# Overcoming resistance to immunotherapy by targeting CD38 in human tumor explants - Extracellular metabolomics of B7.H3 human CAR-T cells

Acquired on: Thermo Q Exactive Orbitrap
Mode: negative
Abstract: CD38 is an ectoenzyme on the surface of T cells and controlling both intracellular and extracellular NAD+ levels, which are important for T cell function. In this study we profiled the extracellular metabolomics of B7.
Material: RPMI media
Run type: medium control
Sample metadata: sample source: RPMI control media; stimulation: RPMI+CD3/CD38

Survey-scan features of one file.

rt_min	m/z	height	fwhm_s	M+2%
18.15	304.869	1.7e6	14	-
18.15	676.694	1.3e6	10	29
18.15	532.771	9.4e5	13	-
18.15	140.939	9.3e5	19	-
18.15	798.633	6.0e5	10	36
18.15	501.771	4.8e5	7	-
18.15	635.720	3.7e5	6	-
18.15	615.724	3.6e5	8	-
18.15	814.606	3.5e5	12	-
18.15	718.684	3.0e5	8	-
18.15	509.758	3.0e5	10	-
18.15	612.720	3.0e5	9	-
18.15	732.660	2.5e5	10	-
18.15	407.816	2.5e5	8	-
18.15	643.707	2.4e5	9	-
18.15	737.662	2.3e5	8	-
18.17	504.755	2.0e6	13	36
18.17	610.722	1.0e6	10	-
18.17	161.957	8.5e5	17	-
18.17	520.729	8.0e5	12	-
18.17	548.745	7.7e5	12	-
18.17	692.668	7.0e5	9	38
18.17	300.872	7.0e5	15	-
18.17	626.696	5.9e5	12	-
18.17	588.700	3.5e5	14	-
18.17	360.836	3.5e5	15	-
18.17	456.776	3.4e5	10	-
18.17	654.711	3.3e5	12	-
18.17	920.570	3.1e5	9	-
18.17	387.820	2.9e5	8	-
18.17	776.651	2.6e5	7	-
18.17	628.694	2.5e5	8	-
18.17	204.905	2.5e5	7	-
18.17	550.743	2.4e5	9	-
18.17	158.950	2.3e5	15	-
18.19	426.807	4.8e5	13	-
18.19	564.720	4.4e5	14	-
18.19	404.825	4.0e5	9	-
18.19	670.685	3.2e5	8	-
18.19	204.904	2.6e5	14	-
